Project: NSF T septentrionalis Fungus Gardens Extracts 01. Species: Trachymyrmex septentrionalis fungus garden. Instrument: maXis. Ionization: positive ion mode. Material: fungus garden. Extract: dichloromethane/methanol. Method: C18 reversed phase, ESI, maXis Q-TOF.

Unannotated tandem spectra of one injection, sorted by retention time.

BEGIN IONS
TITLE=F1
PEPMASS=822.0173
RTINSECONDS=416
822.0219 999
570.0690 154
767.2696 137
600.1631 135
443.2789 131
599.0369 131
542.3215 129
474.0341 120
262.2299 118
693.9500 118
335.2579 115
697.0118 115
337.9155 113
473.2578 113
555.5739 110
681.8056 107
716.6632 105
204.9315 104
187.1106 101
686.1799 96
808.4094 96
582.7918 93
END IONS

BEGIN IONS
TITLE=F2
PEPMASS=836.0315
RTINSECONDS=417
836.0238 999
807.9990 949
613.4794 339
676.0145 242
781.4139 199
512.9935 186
517.2696 180
402.0479 163
260.1232 161
313.2658 159
659.5186 149
696.8108 149
298.9521 143
483.2871 139
513.1422 137
614.4855 135
335.2583 134
463.7316 134
800.4621 134
301.2826 132
750.9144 126
572.6439 122
END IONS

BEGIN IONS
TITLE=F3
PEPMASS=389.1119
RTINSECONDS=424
225.0448 999
226.0425 429
300.0635 383
370.0832 328
223.0651 267
281.0526 227
262.0802 225
299.0650 225
227.0225 212
268.0017 197
301.0555 186
285.0662 166
228.0152 146
249.0579 142
199.0186 133
224.0664 126
246.0579 124
235.0601 121
261.0265 121
209.0065 118
251.9717 116
238.1828 111
END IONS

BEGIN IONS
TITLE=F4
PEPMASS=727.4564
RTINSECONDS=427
727.4619 999
351.2522 108
308.7637 106
649.3066 104
400.2144 103
247.1108 102
580.3218 102
389.2542 96
307.2650 94
619.3370 92
446.8029 91
629.1863 91
368.7827 87
464.2816 86
337.2120 83
563.0189 81
623.2722 81
521.2385 79
420.1797 77
495.9471 77
483.3665 75
710.4496 74
END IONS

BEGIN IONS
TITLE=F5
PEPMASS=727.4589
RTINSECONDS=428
727.4569 999
498.3678 83
595.3391 78
340.7946 74
386.8719 71
448.2074 67
623.2316 64
420.7759 58
527.7491 58
326.7979 57
644.9656 57
684.4639 57
449.4935 56
485.8729 56
629.4803 56
532.0157 54
382.9891 52
638.2072 48
567.2458 47
222.0811 46
483.3710 46
693.2568 46
END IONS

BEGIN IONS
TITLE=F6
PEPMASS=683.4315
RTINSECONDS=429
683.4332 999
419.1986 88
621.2275 77
681.4315 77
615.2250 76
474.1906 73
246.1251 68
665.2628 66
213.1235 64
548.7981 59
534.3140 58
311.0319 57
382.0101 57
498.7709 57
313.9164 56
597.9395 55
625.3093 55
363.1215 53
265.2674 52
387.1903 50
335.2363 49
573.2621 46
END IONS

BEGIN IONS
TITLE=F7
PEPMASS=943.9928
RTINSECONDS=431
943.9910 999
424.4730 239
344.9439 212
654.3950 163
217.1170 154
683.6100 143
862.9753 143
885.3654 129
738.1811 128
597.9692 126
929.5529 126
565.3406 124
685.0083 121
909.2941 120
617.8519 118
622.0128 118
639.0184 118
838.9931 116
502.0976 115
263.1927 113
229.0195 111
519.1826 111
END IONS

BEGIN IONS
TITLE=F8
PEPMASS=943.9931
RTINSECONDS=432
943.9880 999
198.1242 179
237.1709 165
233.1949 149
578.1827 147
351.2519 145
213.1662 143
908.5998 143
941.3265 143
832.1086 140
634.5819 135
499.4098 128
621.3373 128
689.3320 128
738.5457 127
429.3232 122
680.7740 115
628.8319 113
317.2053 110
637.2560 110
766.3384 105
455.2605 103
END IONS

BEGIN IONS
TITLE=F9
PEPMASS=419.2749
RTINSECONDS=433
419.2746 999
412.2050 136
393.1967 98
292.1270 93
293.1337 74
247.2184 71
340.1667 71
367.2218 67
394.2040 66
339.1598 65
399.3232 61
294.2251 59
286.1008 58
375.2138 48
269.1786 44
398.1509 43
372.4082 40
END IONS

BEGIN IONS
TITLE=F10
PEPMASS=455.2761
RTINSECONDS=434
455.2728 999
236.9305 45
327.1646 45
207.1732 44
246.1908 44
406.0244 36
367.2458 33
441.2817 33
233.1574 32
208.1821 31
214.1667 31
237.0356 29
413.1800 29
439.3106 28
250.1637 27
177.1232 24
249.1923 23
438.3509 22
267.2164 22
413.2516 22
437.8759 21
359.2435 18
END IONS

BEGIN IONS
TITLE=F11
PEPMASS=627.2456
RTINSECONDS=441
540.2354 999
627.2384 604
524.2441 442
523.2347 410
541.2340 322
568.2330 303
468.2044 298
608.2593 292
506.2389 266
496.2569 252
547.2328 238
505.2221 220
610.2388 211
567.2400 187
609.2426 186
539.2200 180
625.2634 176
537.2524 155
298.1409 147
494.1885 145
569.1476 142
528.2389 135
END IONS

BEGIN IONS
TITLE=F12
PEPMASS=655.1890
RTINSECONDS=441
595.1665 999
597.1677 661
655.1837 233
596.1782 221
628.1624 193
598.1569 182
629.1862 150
520.1829 126
523.1578 112
611.3704 107
626.1744 107
638.1778 104
640.1760 104
599.1650 102
623.2610 101
598.3271 100
395.4787 95
180.1439 90
270.0544 90
612.3752 89
575.2343 88
561.3023 87
END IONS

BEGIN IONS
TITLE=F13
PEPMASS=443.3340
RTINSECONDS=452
443.3348 999
353.1949 97
227.1468 90
331.2554 87
185.1478 83
214.9512 82
322.8081 76
228.1829 71
173.0748 69
241.1500 68
189.0944 59
374.0204 57
424.2094 47
283.0108 41
441.3289 40
425.3678 36
312.9990 29
349.1212 27
END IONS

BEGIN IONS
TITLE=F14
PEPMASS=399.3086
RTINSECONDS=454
399.3102 999
314.2083 112
298.2507 106
379.2111 80
174.0903 71
397.2166 65
372.9444 63
311.3085 51
382.1873 50
367.2068 49
196.8604 47
321.9682 47
295.2269 46
327.2820 45
230.1032 43
232.9119 27
273.8223 23
262.0619 21
END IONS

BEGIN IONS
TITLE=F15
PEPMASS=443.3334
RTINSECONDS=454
443.3312 999
175.0143 141
331.1430 137
232.2202 114
369.1549 110
203.1846 107
290.1758 99
278.0723 96
341.2936 95
226.9179 93
335.2145 91
425.3232 91
230.0741 85
359.0269 85
202.1339 84
249.1236 84
242.9231 80
231.0762 79
293.1899 78
396.3817 75
338.2056 74
245.0890 73
END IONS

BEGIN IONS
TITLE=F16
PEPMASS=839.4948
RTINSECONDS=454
613.4720 999
807.9955 551
614.4836 446
836.0224 225
543.9637 180
604.3291 143
801.3773 133
557.3458 132
277.0807 124
837.3996 124
681.1927 122
753.2953 122
353.2732 115
212.9801 110
692.2974 110
273.0923 109
837.0343 107
580.2759 94
336.2619 93
331.2363 89
769.2754 87
480.8645 86
END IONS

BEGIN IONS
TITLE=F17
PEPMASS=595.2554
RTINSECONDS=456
595.2506 999
535.2307 219
536.2318 66
567.2523 41
538.2507 39
568.2575 39
507.2236 36
553.2851 32
593.3306 30
577.2346 28
417.9850 25
190.9862 24
533.3261 23
476.2256 23
478.2323 22
503.2548 20
549.2417 19
189.1600 19
533.2207 18
276.1551 18
353.4248 18
380.9561 17
END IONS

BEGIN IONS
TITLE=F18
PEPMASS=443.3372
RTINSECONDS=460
443.3388 999
202.1658 147
216.8670 104
222.2280 104
363.3058 95
336.1694 93
327.2759 90
425.3956 88
311.0092 82
237.1647 81
322.3105 75
394.1569 75
263.0005 63
384.3038 50
END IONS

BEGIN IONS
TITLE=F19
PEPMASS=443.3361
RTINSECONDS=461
443.3369 999
271.0851 125
175.1556 97
203.0303 86
200.1728 81
259.9215 74
372.8736 73
395.3459 71
205.0822 69
266.2595 65
381.3288 64
441.3374 34
END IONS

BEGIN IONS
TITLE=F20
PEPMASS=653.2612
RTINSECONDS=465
566.2529 999
593.2471 381
567.2570 235
493.2217 223
494.2259 179
594.2549 165
259.1687 163
562.2194 132
568.2604 120
183.1194 118
622.2440 114
205.0649 103
595.1680 102
534.2268 94
242.9851 92
269.1905 91
621.2373 86
653.2524 84
517.2246 79
635.2373 78
205.0400 75
549.2401 74
END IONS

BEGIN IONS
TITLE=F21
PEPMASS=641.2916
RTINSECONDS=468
641.2950 999
567.2327 448
583.2443 285
609.2682 249
553.2476 235
608.2658 234
639.2373 164
552.2322 159
607.2449 150
568.2457 148
195.0111 131
581.2670 131
204.1473 127
295.2686 127
537.2922 122
579.2156 122
612.5186 119
579.3224 115
243.1395 110
367.0729 105
621.2776 101
219.0190 100
END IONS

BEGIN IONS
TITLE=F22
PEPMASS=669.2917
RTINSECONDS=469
651.2804 999
669.2849 708
591.2593 564
573.2443 411
633.2666 357
652.2795 349
601.2372 305
634.2807 244
653.2847 148
327.1230 124
602.2516 124
652.0057 104
528.2604 93
485.0997 87
667.4386 87
228.1204 86
525.4748 81
667.5089 79
531.2257 78
302.2452 77
551.5295 76
217.1196 72
END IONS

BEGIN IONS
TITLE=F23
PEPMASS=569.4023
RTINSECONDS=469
569.4033 999
567.2723 144
495.2695 117
503.1755 106
525.2375 95
192.1441 94
465.3331 88
333.2754 85
207.1723 70
193.1583 68
510.1139 65
311.2633 61
270.0203 59
497.2992 59
513.2499 56
365.0057 54
317.2050 53
535.2210 31
549.2502 30
549.2770 30
537.4743 27
END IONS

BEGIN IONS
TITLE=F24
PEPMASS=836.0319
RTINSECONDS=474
613.4866 999
313.2769 506
335.2567 350
614.4758 298
561.2870 242
336.2558 212
573.4827 192
201.0529 189
601.2510 150
607.3527 146
634.5281 143
579.2598 142
777.2776 133
212.0930 127
529.2263 124
808.0061 122
369.9057 118
569.4047 117
652.0244 117
780.3600 117
499.4517 115
834.4836 112
END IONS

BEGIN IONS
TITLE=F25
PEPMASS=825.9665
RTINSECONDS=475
825.9669 999
822.0090 137
582.7266 111
693.9517 104
751.3413 103
262.2497 102
568.5264 100
375.3389 99
530.7261 98
792.4131 96
823.3060 94
615.1258 92
605.3740 89
693.9926 88
537.3100 85
411.1960 84
392.8593 80
514.4450 79
597.3981 79
478.1714 78
628.5960 78
749.9062 78
END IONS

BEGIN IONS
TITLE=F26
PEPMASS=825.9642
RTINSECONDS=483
825.9641 999
822.0193 138
694.0478 85
730.3958 80
540.9769 75
591.1754 67
315.1623 66
295.1861 64
514.3165 63
275.0811 61
567.1718 59
693.9676 59
774.4506 58
673.9393 57
358.3047 56
708.6309 56
669.1779 55
549.2634 54
590.1772 53
687.0417 53
271.2518 53
812.2288 52
END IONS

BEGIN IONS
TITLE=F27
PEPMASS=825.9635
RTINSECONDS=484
825.9661 999
823.0305 302
824.4386 145
781.2010 127
239.2337 123
206.0123 122
391.2912 122
576.2371 122
177.0572 121
804.4689 121
603.2061 119
822.0399 111
627.2007 110
529.5690 107
669.4324 106
371.1735 105
399.2439 103
630.2648 102
619.0940 99
809.4755 99
352.0934 97
620.2574 95
END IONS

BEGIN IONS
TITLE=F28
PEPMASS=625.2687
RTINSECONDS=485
623.2500 999
625.2625 432
538.2520 294
605.2347 244
606.2354 221
622.0198 214
547.2418 183
565.2425 180
608.2664 177
607.2441 173
564.2315 168
566.2522 160
622.3725 140
463.2579 122
466.2389 116
491.2064 116
312.0092 113
539.2556 111
546.2423 111
581.2665 108
349.0939 107
609.2559 107
END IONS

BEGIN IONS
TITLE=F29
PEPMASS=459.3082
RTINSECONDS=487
459.3057 999
421.3477 75
275.2469 64
177.0957 58
441.3222 56
439.3565 53
378.3138 53
337.2143 51
422.3468 50
338.2145 47
426.3229 44
215.1750 43
199.1098 41
205.1829 39
438.3377 37
381.3049 37
424.3328 36
442.3398 36
327.2971 35
178.0953 30
456.3607 25
453.9911 19
END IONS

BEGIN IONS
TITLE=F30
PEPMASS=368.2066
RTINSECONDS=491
219.1761 999
203.1422 234
220.1784 163
247.8299 46
175.0131 43
215.1871 39
340.0204 31
END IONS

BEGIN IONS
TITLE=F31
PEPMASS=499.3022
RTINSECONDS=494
499.3044 999
260.1283 120
197.0813 107
328.1949 93
325.2433 91
181.1166 86
236.1361 86
210.1346 85
281.1422 83
394.0589 81
467.4359 77
398.0806 72
269.2119 71
301.3035 68
310.9079 67
281.9949 65
239.1373 64
253.0695 62
271.2408 61
347.1612 61
254.1742 58
END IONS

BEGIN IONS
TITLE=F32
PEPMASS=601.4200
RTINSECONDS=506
598.4350 999
599.4518 645
543.3777 577
505.3339 450
447.2932 372
367.2641 250
485.3559 243
345.1836 230
597.4247 227
331.2070 225
389.2694 225
269.1487 223
311.1589 214
191.1756 209
487.3111 207
257.1143 202
409.2618 177
503.3208 172
360.2932 168
317.1662 165
354.0913 163
517.9948 156
END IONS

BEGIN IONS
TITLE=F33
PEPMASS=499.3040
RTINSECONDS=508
499.3021 999
335.2164 107
497.3686 40
361.3130 39
330.1647 38
423.3289 37
271.1270 36
484.3466 33
470.3596 31
191.1070 29
227.1946 25
269.2073 25
221.0968 24
469.3385 24
392.2070 21
465.2969 18
481.3270 16
190.8461 14
452.5062 13
296.1816 13
483.3326 13
497.2855 12
END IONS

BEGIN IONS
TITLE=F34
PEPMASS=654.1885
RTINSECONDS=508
594.1672 999
539.2392 712
596.1685 536
540.2391 301
595.1774 191
651.2815 182
635.2790 144
652.2808 119
591.2677 103
597.1785 82
494.1516 79
593.2812 71
594.2449 52
520.1360 51
615.2632 47
636.2911 45
598.1664 45
591.1740 44
595.2749 38
592.1874 37
422.5102 36
496.1536 36
END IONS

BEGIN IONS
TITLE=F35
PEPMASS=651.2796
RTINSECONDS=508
539.2371 999
594.1691 570
651.2802 162
540.2408 153
635.2797 121
494.1458 87
541.2438 83
575.2673 65
595.1810 62
523.1462 56
553.1532 53
589.1860 53
387.0177 52
336.2511 50
313.2702 48
634.2698 47
520.1215 46
301.1369 45
615.2832 44
648.4077 44
593.2639 44
601.2585 44
END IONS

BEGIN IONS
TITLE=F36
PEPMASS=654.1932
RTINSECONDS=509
594.1688 999
539.2465 982
596.1676 870
540.2453 568
652.2791 465
595.1775 462
635.2897 404
521.1263 260
592.2657 251
597.1731 233
651.2979 170
616.2792 168
520.1214 154
364.9844 144
496.1553 142
210.8565 135
637.3085 135
623.2360 132
383.1829 130
191.1741 129
559.3020 126
537.1893 123
END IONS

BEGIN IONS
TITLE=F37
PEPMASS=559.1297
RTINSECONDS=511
559.1317 999
357.0648 501
227.0408 452
465.3906 431
391.3546 415
358.0652 408
287.0056 398
299.0604 311
301.0543 268
300.0630 267
225.0614 256
225.0418 232
392.3602 218
284.0450 201
285.0046 188
224.0599 178
373.3431 158
305.0098 155
283.0515 139
181.1605 136
223.2233 131
293.3085 126
END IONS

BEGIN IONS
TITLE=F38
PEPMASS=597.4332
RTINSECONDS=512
597.4324 999
594.2797 141
595.2795 128
340.9409 76
534.2529 73
319.2331 59
462.2318 50
264.2458 49
270.0672 49
289.1158 48
425.3208 48
211.0257 47
337.2620 47
265.1225 46
349.1961 44
595.4130 42
516.2427 41
241.1576 40
483.2649 39
531.3515 38
522.2659 37
584.1512 36
END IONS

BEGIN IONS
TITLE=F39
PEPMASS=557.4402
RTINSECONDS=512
225.0454 999
299.0621 981
355.0681 691
287.0102 579
483.4030 360
266.9996 341
357.0703 302
201.1508 217
373.0802 217
376.0768 213
221.0886 211
356.0784 194
223.0659 192
191.1882 182
540.4197 176
300.0628 170
227.0219 166
427.1942 166
482.2269 161
281.0722 157
301.0577 155
503.3214 155
END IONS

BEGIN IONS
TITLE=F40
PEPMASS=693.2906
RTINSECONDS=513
691.3161 999
503.2448 910
504.2447 299
606.2830 250
520.2476 206
607.2698 182
521.2570 125
608.2725 123
593.2844 101
476.2630 91
547.2350 89
505.2504 85
563.2631 70
288.1538 69
592.2767 68
548.2328 63
690.5371 59
579.2513 55
631.2996 50
464.2865 49
589.2781 49
590.2560 45
END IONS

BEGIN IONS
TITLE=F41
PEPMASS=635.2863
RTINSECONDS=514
635.2921 999
632.4205 195
575.2563 102
633.4214 100
506.2789 98
579.2781 90
223.0209 88
391.4529 84
609.2661 80
262.1431 75
363.2766 75
466.3570 74
351.9402 68
491.2109 67
577.2611 67
239.9779 66
565.2404 66
513.4299 64
578.2574 64
461.2592 63
608.2955 63
551.2608 61
END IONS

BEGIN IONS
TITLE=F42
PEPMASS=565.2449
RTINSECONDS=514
565.2439 999
503.2406 440
521.2550 318
504.2469 130
537.2463 111
492.2149 95
493.2699 82
522.2626 63
505.2298 46
494.2494 45
309.2792 41
411.3676 41
506.2331 41
281.1472 38
477.2653 38
417.3980 36
459.2695 35
464.1777 35
452.2311 35
563.3868 34
240.1597 32
475.2730 32
END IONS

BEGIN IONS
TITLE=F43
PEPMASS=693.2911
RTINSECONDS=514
503.2459 999
691.3129 612
504.2463 328
505.2476 222
607.3054 209
607.2598 185
693.3013 185
606.2882 171
608.2578 166
589.2438 147
295.2263 123
549.4872 113
520.2500 110
369.2871 109
689.4260 107
306.1598 93
463.3153 91
589.2863 91
562.3811 90
691.4276 87
316.1617 85
634.2670 85
END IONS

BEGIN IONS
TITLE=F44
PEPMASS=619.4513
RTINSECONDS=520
562.2540 999
319.2230 559
168.1430 555
581.4572 541
482.4166 502
334.2415 431
451.3728 431
233.2232 422
185.0785 396
561.2445 383
455.6712 365
601.5486 352
487.3560 343
617.5500 334
558.3566 330
209.1322 312
309.2215 312
562.9037 312
269.2249 299
322.0009 286
533.4037 282
262.0302 269
END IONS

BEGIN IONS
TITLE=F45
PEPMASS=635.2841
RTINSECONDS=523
635.2878 999
575.2624 156
535.2661 110
552.2720 99
579.2662 98
177.0511 82
507.2729 65
580.2686 64
607.2739 59
621.2637 56
632.4114 56
633.4096 54
561.2560 40
563.2498 40
595.2889 37
576.2674 33
547.2086 26
508.2768 25
461.2390 24
572.4229 23
466.2214 22
501.0126 22
END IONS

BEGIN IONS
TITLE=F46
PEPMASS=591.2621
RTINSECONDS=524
591.2593 999
531.2350 88
532.2455 60
559.2311 56
533.2599 51
573.4541 44
589.2471 41
559.3459 38
177.0517 35
298.9971 33
266.2118 33
589.3515 31
184.0683 29
271.0905 28
335.0170 27
565.2714 27
547.2653 26
370.2481 26
414.8907 26
190.1191 26
459.2485 24
504.4128 24
END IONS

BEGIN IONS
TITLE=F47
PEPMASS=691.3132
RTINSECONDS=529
691.3088 999
673.3068 901
613.2786 431
674.3226 390
614.2958 281
641.2837 207
675.3073 159
642.2752 134
549.4911 130
182.1031 127
184.0758 122
339.1063 118
279.1807 117
549.2452 115
535.4655 114
210.1175 107
559.2233 103
603.3129 101
643.2881 96
429.9304 94
442.2665 94
508.2289 94
END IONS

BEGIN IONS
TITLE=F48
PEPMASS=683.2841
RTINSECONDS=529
683.2814 999
597.2473 538
599.2443 214
185.1066 106
681.4918 100
255.9641 97
598.2474 95
538.2459 94
205.1891 88
251.1764 83
603.4924 81
541.3272 79
664.6179 78
660.9678 77
599.9588 75
199.1451 74
299.9644 73
516.3304 73
187.1808 72
301.0793 72
291.2097 71
329.9084 71
END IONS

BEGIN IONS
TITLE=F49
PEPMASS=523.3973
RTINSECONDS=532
523.3967 999
173.0985 139
372.2124 115
337.2812 105
208.1297 98
411.2668 98
207.0973 86
300.2121 76
521.3217 74
409.4482 72
478.3212 65
490.4031 65
409.4073 56
507.4208 45
END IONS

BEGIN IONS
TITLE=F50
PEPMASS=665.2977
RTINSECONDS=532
665.2983 999
605.2786 71
576.2678 60
606.2851 58
460.2139 23
488.2470 22
385.2168 20
523.4692 19
575.2661 19
447.3115 18
209.0776 17
474.2291 17
313.2848 17
268.2617 16
607.2732 16
341.1277 16
459.2480 16
448.1490 15
637.2925 15
577.2822 15
470.7513 14
295.2872 14
END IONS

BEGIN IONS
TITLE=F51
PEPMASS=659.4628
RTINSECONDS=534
615.9200 999
575.2579 958
233.1745 887
447.3130 786
621.4102 786
331.2029 721
506.3573 692
561.3929 650
326.2088 591
250.0879 520
185.0809 508
604.9112 479
521.4958 473
217.0498 467
617.9111 467
448.2998 443
470.1516 438
372.2357 426
656.6631 426
515.2543 414
659.4634 414
419.3730 408
END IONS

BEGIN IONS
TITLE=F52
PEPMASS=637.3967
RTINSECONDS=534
211.0962 999
637.4000 628
576.3749 266
212.0975 246
271.1114 239
576.4101 231
577.3769 227
193.0824 217
635.4937 213
635.3675 202
601.3577 194
251.0939 182
634.5314 180
379.2577 171
217.0983 167
635.4048 165
312.1820 159
272.1248 155
392.2624 155
236.2336 149
577.2469 147
353.1204 142
END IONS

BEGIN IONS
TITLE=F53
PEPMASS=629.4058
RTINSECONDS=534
629.3996 999
284.1526 90
218.0932 73
404.2144 67
285.1579 59
170.0845 57
302.1673 57
347.0734 57
189.0070 55
308.1459 54
456.2864 54
556.3494 52
519.5547 49
247.0576 48
396.2744 48
340.2668 45
562.1489 43
616.8391 43
610.3796 42
614.3788 41
257.1424 39
272.1701 39
END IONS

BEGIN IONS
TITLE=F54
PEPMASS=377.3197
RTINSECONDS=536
377.3232 999
197.1338 200
253.1943 195
211.1475 142
252.1851 138
185.1453 102
237.1669 95
279.2580 91
171.1137 76
181.0964 72
374.4459 71
212.9566 68
217.0792 68
223.1524 68
235.1449 62
209.1306 61
375.1497 56
182.1096 56
184.1222 55
210.1414 54
254.1963 44
183.1232 43
END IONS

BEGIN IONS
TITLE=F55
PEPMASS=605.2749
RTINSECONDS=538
605.2787 999
545.2512 98
547.2756 74
177.0551 49
532.2345 34
503.2546 32
579.2377 31
548.2675 30
345.2451 29
368.1712 28
586.4892 27
324.1284 26
573.2543 25
459.2570 25
423.4091 22
471.2612 22
546.2507 22
533.8913 21
485.2259 21
291.2535 21
400.1501 21
457.3347 21
END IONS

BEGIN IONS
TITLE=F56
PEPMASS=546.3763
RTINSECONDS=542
546.3751 999
434.2469 188
544.3597 115
183.0654 85
434.2815 78
435.2529 72
377.2022 68
184.0732 61
243.0846 60
373.2622 55
515.4442 54
378.1841 53
198.0914 52
221.0408 48
538.4344 47
238.0738 46
362.3470 45
265.1560 44
256.1569 44
432.2376 44
543.4255 44
436.2662 42
END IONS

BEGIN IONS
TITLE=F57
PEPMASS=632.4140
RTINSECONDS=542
632.4070 999
572.3874 750
629.2735 638
630.2692 549
629.3994 358
630.3925 337
573.3835 252
460.2726 223
574.4097 218
464.2608 197
570.3772 194
308.1494 180
492.4813 178
503.2278 178
576.2934 154
326.8062 152
319.1247 149
569.2357 143
516.3207 131
306.1793 129
337.0184 128
243.0993 121
END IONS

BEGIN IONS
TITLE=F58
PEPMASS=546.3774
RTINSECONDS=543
546.3752 999
544.3658 315
434.2608 127
490.3112 114
432.2387 93
178.1015 93
223.1068 89
193.0088 78
478.3382 77
271.9815 76
488.3088 70
435.2546 69
239.0493 66
331.2181 63
377.3446 60
247.9439 56
276.0902 54
416.3526 54
431.3082 54
442.3842 52
278.1460 50
205.0718 50
END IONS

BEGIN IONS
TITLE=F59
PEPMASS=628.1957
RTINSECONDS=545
355.0698 999
223.0626 473
359.0282 366
299.0632 338
225.0429 317
285.0103 223
356.0679 210
357.0692 179
267.0002 162
300.0637 143
341.0147 121
226.0455 113
281.0527 106
373.0775 100
625.4630 85
286.0109 84
227.0381 80
282.0512 68
303.0232 67
360.0287 66
361.0262 65
429.0864 65
END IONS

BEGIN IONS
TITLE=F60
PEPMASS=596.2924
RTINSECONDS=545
596.2927 999
593.2791 154
594.2868 133
582.2380 94
429.2529 85
497.2782 83
305.1425 75
533.3906 71
238.1022 69
545.3572 68
382.2994 65
271.1204 62
220.1291 61
290.1083 61
298.8739 58
480.2049 57
295.0422 55
281.1326 54
399.2879 54
371.2187 53
577.2621 53
197.0699 52
END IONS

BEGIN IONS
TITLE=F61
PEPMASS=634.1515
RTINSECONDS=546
634.1536 999
356.0732 259
357.0664 173
266.1370 155
301.0614 149
358.0681 140
545.2525 139
293.1729 129
503.2446 113
223.0627 111
605.2745 104
632.4128 96
359.0676 90
504.2426 83
286.0170 80
287.0168 80
225.0586 75
299.0638 74
302.0542 74
477.3119 71
360.0339 70
461.2308 68
END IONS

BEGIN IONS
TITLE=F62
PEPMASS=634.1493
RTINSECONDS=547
634.1536 999
357.0662 274
503.2477 274
358.0718 202
293.1820 193
248.1281 186
630.2701 186
392.3211 179
477.3123 177
356.0754 173
261.1151 172
361.0290 171
631.2863 169
286.0070 167
223.0689 158
301.0676 158
504.2300 150
266.1395 144
632.4084 144
344.0141 136
179.1110 133
284.1475 129
END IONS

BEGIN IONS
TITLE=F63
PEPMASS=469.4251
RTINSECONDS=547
469.4237 999
223.2067 207
372.1539 172
451.4137 165
359.3721 160
268.2716 156
219.2187 150
179.1727 149
377.3833 147
411.3820 145
452.4069 130
275.2678 129
442.3304 123
251.1252 121
298.2430 121
245.2289 112
453.3340 112
379.3877 109
418.3660 109
209.2209 96
289.2852 92
366.4071 76
END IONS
